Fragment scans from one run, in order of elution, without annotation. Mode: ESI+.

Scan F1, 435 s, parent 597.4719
**s over 40%** 89.0627, 133.0896, 177.1163
**m 10 to 40%** 85.1047, 381.1053, 595.3969
**w up to 10%** 71.0890, 113.1361, 134.0926, 149.0633, 163.0795, 221.1440, 233.0843, 415.2641

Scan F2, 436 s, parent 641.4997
**s over 40%** 89.0628, 133.0894, 177.1167
**m 10 to 40%** 85.1042, 639.4221
**w up to 10%** 71.0894, 87.0469, 99.1203, 113.1351, 117.0940, 127.1522, 131.0739, 134.0934, 221.1430

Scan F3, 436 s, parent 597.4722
**s over 40%** 89.0632, 133.0896
**m 10 to 40%** 85.1044, 177.1163, 595.3973
**w up to 10%** 71.0889, 87.0468, 99.1205, 113.1363, 117.0939, 134.0925, 221.1429, 415.2662, 428.2831

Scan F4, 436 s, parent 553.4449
**s over 40%** 89.0630, 133.0890, 177.1165
**m 10 to 40%** 85.1045, 551.3701
**w up to 10%** 71.0890, 87.0486, 90.0663, 113.1358, 117.0947, 127.1518, 134.0929, 221.1444, 371.2384

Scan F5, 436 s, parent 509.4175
**s over 40%** 89.0633, 133.0896, 177.1162
**m 10 to 40%** 71.0885, 85.1043, 327.2084, 507.3412
**w up to 10%** 87.0465, 111.1202, 113.1358, 117.0934, 134.0930, 283.1832, 333.1991

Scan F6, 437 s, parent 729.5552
**s over 40%** 89.0629, 133.0892, 177.1168
**m 10 to 40%** 85.1043, 117.0938, 221.1437
**w up to 10%** 87.0473, 113.1358, 127.1510, 134.0924, 183.2159, 227.2431, 271.2710, 315.2962

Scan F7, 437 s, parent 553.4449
**s over 40%** 89.0629, 133.0895
**m 10 to 40%** 85.1045, 177.1168, 551.3704
**w up to 10%** 71.0891, 90.0667, 99.1198, 111.1199, 117.0942, 134.0935, 221.1438, 327.2088, 371.2383

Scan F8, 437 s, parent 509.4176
**s over 40%** 89.0629, 133.0894
**m 10 to 40%** 85.1045, 177.1175, 327.2081, 507.3419
**w up to 10%** 71.0888, 99.1201, 111.1199, 113.1348, 117.0944, 134.0917, 283.1827, 296.2006

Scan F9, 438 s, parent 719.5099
**s over 40%** 719.5108
**w up to 10%** 133.0892

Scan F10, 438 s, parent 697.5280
**s over 40%** 133.0891, 157.1265, 694.4958
**m 10 to 40%** 89.0628, 99.0838, 115.0785, 117.0939, 177.1158, 685.5265, 693.4943, 695.5013
**w up to 10%** 158.1302, 215.1704, 221.1445

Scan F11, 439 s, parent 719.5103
**s over 40%** 719.5103

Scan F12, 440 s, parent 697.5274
**s over 40%** 133.0892, 157.1263, 694.4971
**m 10 to 40%** 89.0629, 99.0837, 115.0783, 117.0938, 158.1289, 177.1160, 221.1449, 685.5287, 695.4968
**w up to 10%** 113.1365, 183.2146

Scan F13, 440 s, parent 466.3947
**s over 40%** 89.0630, 133.0893, 177.1169
**m 10 to 40%** 71.0895, 85.1048, 134.0928, 283.1822
**w up to 10%** 99.1194, 107.0737, 111.1202, 113.1374, 239.1556, 289.1697, 333.1971

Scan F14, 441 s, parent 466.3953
**s over 40%** 89.0628, 133.0898
**m 10 to 40%** 71.0895, 85.1047, 134.0937, 177.1167, 283.1821, 333.1959
**w up to 10%** 90.0665, 107.0750, 113.1350, 239.1546, 289.1694, 377.2213

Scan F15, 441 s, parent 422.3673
**s over 40%** 89.0626, 133.0897
**m 10 to 40%** 71.0888, 85.1047, 134.0918, 151.1010, 177.1166, 180.9940, 195.1272, 239.1561
**w up to 10%** 83.0876, 90.0667, 97.1058, 127.1529

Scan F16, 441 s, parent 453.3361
**s over 40%** 89.0629, 133.0900, 450.2957, 450.7992
**m 10 to 40%** 102.0707, 177.1172, 451.2994
**w up to 10%** 73.0329, 85.1041, 124.0849, 207.0575, 251.0863, 277.1027, 428.2816

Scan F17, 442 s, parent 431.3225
**s over 40%** 429.3292
**m 10 to 40%** 428.2836, 428.7844
**w up to 10%** 89.0627, 133.0895, 251.0876

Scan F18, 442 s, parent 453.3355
**s over 40%** 89.0632, 133.0896, 450.2971, 450.7980
**m 10 to 40%** 177.1165, 251.0863, 451.2997
**w up to 10%** 73.0323, 80.0590, 85.1045, 207.0603, 277.1015, 428.2811, 451.8030

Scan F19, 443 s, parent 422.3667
**s over 40%** 89.0631, 133.0895
**m 10 to 40%** 71.0893, 85.1047, 177.1166, 195.1265, 239.1557
**w up to 10%** 90.0674, 97.1045, 113.1348, 134.0925, 151.0994, 274.1902, 333.1943

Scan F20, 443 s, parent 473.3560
**s over 40%** 473.3567
**w up to 10%** 73.0311, 80.0558, 85.1041, 87.0482, 89.0629, 102.0695, 117.0938, 133.0895, 175.1361, 177.1156, 251.0872, 450.2949, 471.3419

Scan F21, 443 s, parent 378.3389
**s over 40%** 89.0628, 133.0892
**m 10 to 40%** 71.0890, 85.1045, 107.0730, 151.0997, 177.1175, 195.1275, 196.1315
**w up to 10%** 69.0744, 90.0659, 111.1201, 134.0936, 135.0914

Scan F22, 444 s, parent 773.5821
**s over 40%** 89.0628, 133.0895, 177.1167
**m 10 to 40%** 85.1043, 117.0943, 183.2152, 221.1437
**w up to 10%** 71.0890, 87.0472, 113.1360, 127.1516, 131.0738, 134.0928, 315.2968

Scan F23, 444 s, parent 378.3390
**s over 40%** 89.0628, 133.0899, 195.1267
**m 10 to 40%** 71.0894, 85.1044, 151.1019
**w up to 10%** 72.0932, 83.0883, 90.0663, 99.1187, 107.0719, 113.1349, 134.0918, 177.1162

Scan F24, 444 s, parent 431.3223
**s over 40%** 429.3293
**m 10 to 40%** 89.0627, 428.2828, 428.7850
**w up to 10%** 85.1046, 102.0703, 133.0896, 177.1158, 207.0585, 233.0746, 251.0864, 277.1030, 309.2860, 406.7762

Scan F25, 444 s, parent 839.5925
**s over 40%** 839.5920
**w up to 10%** 89.0630, 133.0893, 177.1165, 450.2968

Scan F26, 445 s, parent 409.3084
**s over 40%** 406.2696, 406.7719
**m 10 to 40%** 73.0318, 89.0625, 102.0720, 133.0902, 207.0593, 233.0758, 251.0866, 277.1016, 384.2541, 407.2724
**w up to 10%** 183.0832, 384.7580

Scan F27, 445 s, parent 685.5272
**s over 40%** 89.0629, 133.0893, 177.1164
**m 10 to 40%** 85.1043, 117.0942, 183.2154
**w up to 10%** 71.0892, 87.0470, 99.1198, 113.1353, 127.1514, 134.0929, 221.1441, 271.2695

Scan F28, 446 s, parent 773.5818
**s over 40%** 89.0630, 133.0893, 177.1166
**m 10 to 40%** 85.1046, 183.2149, 221.1435
**w up to 10%** 87.0473, 113.1361, 117.0941, 127.1519, 131.0735, 134.0927, 271.2693, 315.2975

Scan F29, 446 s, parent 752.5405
**s over 40%** 751.5379
**m 10 to 40%** 752.5411

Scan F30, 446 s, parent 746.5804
**s over 40%** 89.0628, 133.0894, 177.1167, 746.5823
**m 10 to 40%** 183.2153, 221.1436, 271.2702, 729.5535
**w up to 10%** 85.1046, 113.1358, 117.0941, 127.1511, 315.2975, 730.5585

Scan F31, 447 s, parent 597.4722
**s over 40%** 89.0629, 133.0894
**m 10 to 40%** 85.1043, 177.1163, 183.2155
**w up to 10%** 71.0894, 87.0472, 113.1356, 117.0938, 127.1516, 134.0927, 221.1431, 318.2136, 415.2634

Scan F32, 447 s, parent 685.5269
**s over 40%** 89.0628, 133.0894, 177.1168
**m 10 to 40%** 85.1042, 183.2157
**w up to 10%** 87.0475, 113.1358, 117.0942, 127.1513, 134.0926, 221.1434, 271.2697, 362.2430, 384.2544

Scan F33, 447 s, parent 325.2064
**s over 40%** 325.2069
**m 10 to 40%** 249.0500
**w up to 10%** 205.0193, 207.0161, 207.0596, 251.0429, 251.0910, 269.1405, 293.0598

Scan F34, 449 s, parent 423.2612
**s over 40%** 152.9987, 180.9942
**m 10 to 40%** 134.9877, 162.9832, 199.0052
**w up to 10%** 181.9973, 237.0584

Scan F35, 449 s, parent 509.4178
**s over 40%** 89.0630, 133.0894, 296.2006
**m 10 to 40%** 85.1046, 177.1165, 296.7024, 327.2099
**w up to 10%** 71.0885, 113.1357, 134.0928, 183.2158, 239.1529, 274.1858, 283.1810

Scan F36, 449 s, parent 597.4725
**s over 40%** 89.0629, 133.0894, 177.1163
**m 10 to 40%** 85.1042, 183.2151, 384.2547
**w up to 10%** 71.0893, 113.1357, 117.0945, 127.1512, 134.0923, 221.1439, 384.7583, 415.2657

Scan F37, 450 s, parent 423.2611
**s over 40%** 152.9987, 180.9941
**m 10 to 40%** 134.9877, 162.9832, 199.0050
**w up to 10%** 89.0630, 181.9977, 237.0576

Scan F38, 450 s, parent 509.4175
**s over 40%** 89.0630, 133.0893
**m 10 to 40%** 71.0897, 85.1045, 177.1168, 296.2003, 296.7017
**w up to 10%** 97.1049, 113.1362, 134.0934, 183.2151, 274.1880, 283.1818, 327.2106

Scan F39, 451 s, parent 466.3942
**s over 40%** 89.0627, 133.0894
**m 10 to 40%** 71.0893, 85.1045, 177.1171, 180.9940, 252.1728, 283.1820
**w up to 10%** 134.0936, 152.9991, 161.0692, 162.9831, 195.1274, 239.1544

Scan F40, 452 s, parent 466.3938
**s over 40%** 89.0629, 133.0891
**m 10 to 40%** 71.0894, 85.1045, 177.1159, 180.9944, 252.1731, 283.1829
**w up to 10%** 90.0665, 107.0730, 134.0916, 151.0999, 195.1255, 239.1557

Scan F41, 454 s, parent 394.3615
**s over 40%** 89.0624, 133.0887, 195.1267
**m 10 to 40%** 85.1048, 109.1037, 145.1055, 151.0999, 157.1060, 159.1205, 161.1346, 177.1155, 203.1190, 377.3372, 391.7647

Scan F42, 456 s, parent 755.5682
**s over 40%** 157.1261, 752.5378
**m 10 to 40%** 99.0837, 751.5341, 753.5403
**w up to 10%** 115.0784, 117.0939, 158.1292, 175.1371, 215.1678

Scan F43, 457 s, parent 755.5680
**s over 40%** 752.5370
**m 10 to 40%** 157.1258, 751.5338, 753.5412
**w up to 10%** 99.0823, 115.0778, 117.0936, 158.1284, 215.1676

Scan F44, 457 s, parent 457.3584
**s over 40%** 457.3590
**m 10 to 40%** 207.1782, 229.1625
**w up to 10%** 133.1043, 189.1669, 208.1833, 215.1471, 230.1655, 231.1788, 233.1585, 247.1744, 437.3515, 438.3534, 455.3595

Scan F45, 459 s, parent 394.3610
**s over 40%** 89.0624, 133.0888, 195.1261
**m 10 to 40%** 71.0889, 85.1032, 151.0999, 157.1041, 177.1154, 230.1596, 377.3357
**w up to 10%** 134.0912, 183.2148, 251.0853, 277.0973

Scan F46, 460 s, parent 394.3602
**s over 40%** 89.0627, 133.0881, 195.1265
**m 10 to 40%** 85.1047, 151.0988, 177.1136
**w up to 10%** 71.0895, 107.0751, 121.1005, 134.0920, 159.1208, 196.1290, 251.0836, 377.3327

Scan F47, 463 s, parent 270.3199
**s over 40%** 270.3204
**m 10 to 40%** 85.1030
**w up to 10%** 71.0893, 207.0561

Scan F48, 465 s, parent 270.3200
**s over 40%** 270.3198
**m 10 to 40%** 85.1041
**w up to 10%** 71.0891, 83.0876, 107.0885, 121.1027, 135.1178, 161.0641, 268.1603

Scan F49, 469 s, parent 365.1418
**s over 40%** 365.1426
**w up to 10%** 89.0626, 98.9774, 105.0365, 107.0881, 123.1199, 163.0781, 243.1019, 363.2260

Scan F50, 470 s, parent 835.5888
**s over 40%** 835.5886
**w up to 10%** 157.1247, 270.3207

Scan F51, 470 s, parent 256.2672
**s over 40%** 256.2679
**m 10 to 40%** 102.0946
**w up to 10%** 88.0785, 95.0880, 116.1070, 116.9689, 157.9770, 158.9846, 164.9848, 166.9895, 188.0020, 190.0041

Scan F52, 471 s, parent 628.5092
**s over 40%** 89.0621, 133.0882, 177.1151
**m 10 to 40%** 85.1042, 117.0391, 197.2284, 221.1434, 261.1132, 409.1325, 415.2610, 611.4830, 625.0453, 625.4137, 628.5090

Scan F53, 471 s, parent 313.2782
**s over 40%** 105.0352, 149.0621
**m 10 to 40%** 85.1037, 95.0876, 257.2511, 313.2791
**w up to 10%** 71.0880, 81.0722, 83.0882, 97.1026, 109.1031, 123.1187, 149.1342, 150.0643

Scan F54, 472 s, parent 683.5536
**s over 40%** 350.2633, 353.2713
**m 10 to 40%** 231.1463, 350.7653, 354.2746
**w up to 10%** 112.0305, 121.0362, 223.0527, 351.2657, 355.2773, 387.2479

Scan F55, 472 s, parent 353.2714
**s over 40%** 112.0307, 131.0042, 149.0155, 223.0524, 313.2075, 331.2177, 332.2231, 351.2180
**m 10 to 40%** 93.0231, 121.0339, 151.0769, 167.0280, 314.2148, 353.2678

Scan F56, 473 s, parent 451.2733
**s over 40%** 451.2746
**w up to 10%** 89.0619, 121.1026, 133.0892, 177.1139, 205.1616, 215.1465, 229.1632, 233.1565, 239.1515, 367.3050, 383.3366, 395.2109, 435.3376

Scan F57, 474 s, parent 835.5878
**s over 40%** 835.5884
**w up to 10%** 157.1252, 833.5634

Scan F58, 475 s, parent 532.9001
**s over 40%** 531.3939
**m 10 to 40%** 117.0932
**w up to 10%** 87.0468, 99.0820, 108.0870, 115.0780, 157.1235, 175.1356, 233.1790, 529.3797, 530.3793

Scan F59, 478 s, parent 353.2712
**s over 40%** 149.0154, 331.2208, 351.2177, 353.2687
**m 10 to 40%** 98.9767, 105.0408, 123.1165, 332.2218

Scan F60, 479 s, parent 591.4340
**s over 40%** 411.3682
**m 10 to 40%** 412.3719, 589.4371
**w up to 10%** 413.3755, 429.3785

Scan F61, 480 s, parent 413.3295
**s over 40%** 413.3293
**m 10 to 40%** 411.3688
**w up to 10%** 81.0730, 147.1201, 159.1177, 161.1345, 197.1337, 213.1650, 215.1498, 322.3488, 331.2250, 393.3586, 410.4843, 411.3119

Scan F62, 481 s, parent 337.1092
**s over 40%** 337.1097
**m 10 to 40%** 69.0731, 81.0711, 83.0878, 93.0719, 95.0886, 107.0865, 109.1032, 111.0819, 121.1029, 135.1202, 149.1344
**w up to 10%** 97.1010, 163.1494

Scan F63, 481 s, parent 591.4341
**s over 40%** 411.3676
**m 10 to 40%** 412.3711, 589.4372
**w up to 10%** 413.3742, 429.3784

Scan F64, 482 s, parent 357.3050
**s over 40%** 121.1023, 135.1183, 247.2436, 265.2553, 355.2856
**m 10 to 40%** 83.0882, 93.0724, 95.0867, 105.0365, 107.0862, 109.1022, 149.1339, 163.1517, 339.2938

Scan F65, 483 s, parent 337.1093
**s over 40%** 337.1112
**m 10 to 40%** 95.0875, 97.1040, 107.0866, 121.1026, 135.1184
**w up to 10%** 79.0571, 81.0718, 83.0890, 93.0740, 97.0673, 109.0645, 109.1025, 111.1201

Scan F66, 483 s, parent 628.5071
**s over 40%** 89.0617, 133.0881, 177.1146, 626.4088
**m 10 to 40%** 85.1034, 197.2297, 415.2592, 611.4794, 612.4881, 625.0417, 625.3889, 625.4278, 626.9028, 628.5154

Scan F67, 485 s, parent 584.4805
**s over 40%** 89.0621, 133.0880, 177.1146
**m 10 to 40%** 85.1035, 117.0927, 134.0909, 221.1404, 285.2838, 371.2377, 395.2126, 567.4533, 581.4033, 582.3710, 582.8835

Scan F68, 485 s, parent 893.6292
**s over 40%** 893.6293
**w up to 10%** 157.1246

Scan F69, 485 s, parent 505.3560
**s over 40%** 502.3861, 505.3576
**m 10 to 40%** 503.3893
**w up to 10%** 101.0621, 337.1679, 377.1957, 501.3851

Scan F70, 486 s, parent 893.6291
**s over 40%** 893.6293
**w up to 10%** 157.1244, 158.1285

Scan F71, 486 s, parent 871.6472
**s over 40%** 157.1245
**m 10 to 40%** 99.0820, 115.0775, 215.1668
**w up to 10%** 81.0721, 101.0991, 117.0928, 158.1280, 159.1391, 175.1356, 233.1774

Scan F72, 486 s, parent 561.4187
**s over 40%** 117.0925, 559.3898
**m 10 to 40%** 99.0818, 115.0776, 175.1355
**w up to 10%** 59.0530, 83.0872, 87.0447, 118.0960, 123.1201, 133.0869, 233.1777, 263.2411, 291.2219

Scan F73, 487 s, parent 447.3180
**s over 40%** 157.1245, 179.0711, 371.2442, 381.3218, 427.3214, 428.3309, 444.3443, 445.2397
**m 10 to 40%** 259.0368, 340.2760, 353.2332, 389.1753, 429.2899, 447.3147

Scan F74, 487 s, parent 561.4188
**s over 40%** 117.0930, 175.1343, 559.3876
**m 10 to 40%** 99.0817, 115.0772, 157.1239, 233.1783
**w up to 10%** 59.0529, 87.0463, 101.0977, 108.0877, 118.0965, 176.1382, 558.3998

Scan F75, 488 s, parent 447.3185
**s over 40%** 429.2903, 444.3427, 445.2377
**m 10 to 40%** 99.0825, 115.0785, 157.1240, 179.0687, 315.1010, 353.2295, 371.2468, 381.3193, 389.1733, 445.3477, 447.3147

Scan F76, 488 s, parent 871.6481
**s over 40%** 157.1244
**m 10 to 40%** 99.0826, 115.0774, 158.1275, 215.1659
**w up to 10%** 81.0706, 101.0971, 117.0923, 159.1389, 175.1341, 233.1774, 273.2090, 869.5739

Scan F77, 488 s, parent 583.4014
**s over 40%** 583.4009
**w up to 10%** 117.0938, 133.0876, 157.1236, 175.1341, 233.1803, 371.2400, 389.2534, 447.2997, 505.3325, 563.3855, 580.3898, 580.8933, 581.3970

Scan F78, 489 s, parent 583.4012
**s over 40%** 583.4014
**w up to 10%** 117.0926, 133.0875, 175.1361, 233.1786, 267.1598, 331.2121, 371.2423, 389.2533, 447.2983, 505.3427, 580.3917, 580.8948, 581.3967

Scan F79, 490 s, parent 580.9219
**s over 40%** 117.0925, 175.1328, 389.2536, 447.3001
**m 10 to 40%** 157.1037, 157.1237, 233.1751, 267.1580, 331.2134, 563.3790, 577.3812, 577.8824, 578.3929, 579.3895

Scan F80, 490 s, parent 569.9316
**s over 40%** 117.0927, 175.1348, 389.2550, 447.2973, 505.3394, 563.3849
**m 10 to 40%** 99.0824, 157.1228, 233.1778, 313.2009, 331.2113, 371.2430, 429.2908, 567.3918

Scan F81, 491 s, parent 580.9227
**s over 40%** 117.0925, 175.1358, 389.2582
**m 10 to 40%** 157.1051, 157.1227, 233.1754, 267.1551, 313.2056, 371.2444, 447.2949, 505.3429, 506.3401, 563.3826, 577.3917

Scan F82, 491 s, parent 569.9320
**s over 40%** 117.0931, 175.1346, 389.2570, 447.2992, 505.3412
**m 10 to 40%** 115.0779, 157.1231, 233.1768, 255.1587, 313.2038, 331.2151, 563.3855, 567.3868, 568.3818

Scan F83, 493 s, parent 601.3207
**s over 40%** 601.3193
**m 10 to 40%** 259.0370, 315.1005, 527.2435, 545.2559
**w up to 10%** 179.0697, 316.1031, 443.1881, 471.1823, 499.2486, 501.2644, 528.2468, 546.2590, 599.4190

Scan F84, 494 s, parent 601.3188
**s over 40%** 315.1008, 601.3191
**m 10 to 40%** 179.0698, 259.0370, 471.1810, 499.2490, 527.2444, 545.2557
**w up to 10%** 177.0316, 316.1035, 443.1874, 501.2631, 528.2492, 546.2597

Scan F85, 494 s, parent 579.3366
**s over 40%** 180.9917, 262.9980
**m 10 to 40%** 235.0027, 244.9872, 319.0609
**w up to 10%** 152.9960, 162.9815, 199.0022, 216.9914, 219.0067, 237.0556, 264.0015, 375.1244, 449.1982

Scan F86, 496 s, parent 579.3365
**s over 40%** 180.9916, 262.9980
**m 10 to 40%** 235.0025, 244.9873, 319.0620
**w up to 10%** 152.9967, 162.9809, 199.0024, 216.9920, 219.0073, 237.0545, 264.0012, 393.1354, 449.1993

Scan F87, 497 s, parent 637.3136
**s over 40%** 581.2501, 637.3134
**m 10 to 40%** 337.0273, 393.0912, 525.1869, 582.2537
**w up to 10%** 147.1186, 239.0490, 338.0315, 394.0939, 469.1240, 526.1909, 583.2563, 634.4342

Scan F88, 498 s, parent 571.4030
**s over 40%** 569.4092
**m 10 to 40%** 115.0773, 117.0925, 311.1858, 337.1100, 383.2062, 387.2440, 503.3260
**w up to 10%** 133.0876, 261.1111, 329.1972, 445.2835, 568.3832, 568.8727

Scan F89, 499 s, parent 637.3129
**s over 40%** 581.2497
**m 10 to 40%** 337.0273, 393.0907, 525.1863, 582.2530, 637.3144
**w up to 10%** 147.1192, 239.0488, 338.0309, 394.0938, 469.1230, 526.1901, 583.2584, 634.4332

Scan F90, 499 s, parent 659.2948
**s over 40%** 659.2950
**m 10 to 40%** 657.4606
**w up to 10%** 89.0670, 99.0820, 117.0925, 133.0868, 157.1244, 391.1748, 582.2537, 583.2582, 639.3176, 655.9260, 656.4425, 656.9456

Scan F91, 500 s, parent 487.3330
**s over 40%** 487.3314
**w up to 10%** 99.0818, 157.1250, 203.1137, 313.2077, 347.1713, 371.2472, 441.3387, 466.3077, 466.8093, 467.3112, 484.3219, 484.8286, 485.3515

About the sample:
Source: Homo sapiens
Mass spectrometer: maXis
Study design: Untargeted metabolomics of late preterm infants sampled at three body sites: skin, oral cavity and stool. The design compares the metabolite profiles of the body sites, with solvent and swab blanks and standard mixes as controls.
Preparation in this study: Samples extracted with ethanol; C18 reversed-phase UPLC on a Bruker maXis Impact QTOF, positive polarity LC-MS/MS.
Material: feces
Method: C18 RP-UPLC maXis Impact positive mode
Clinical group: healthy late preterm infant
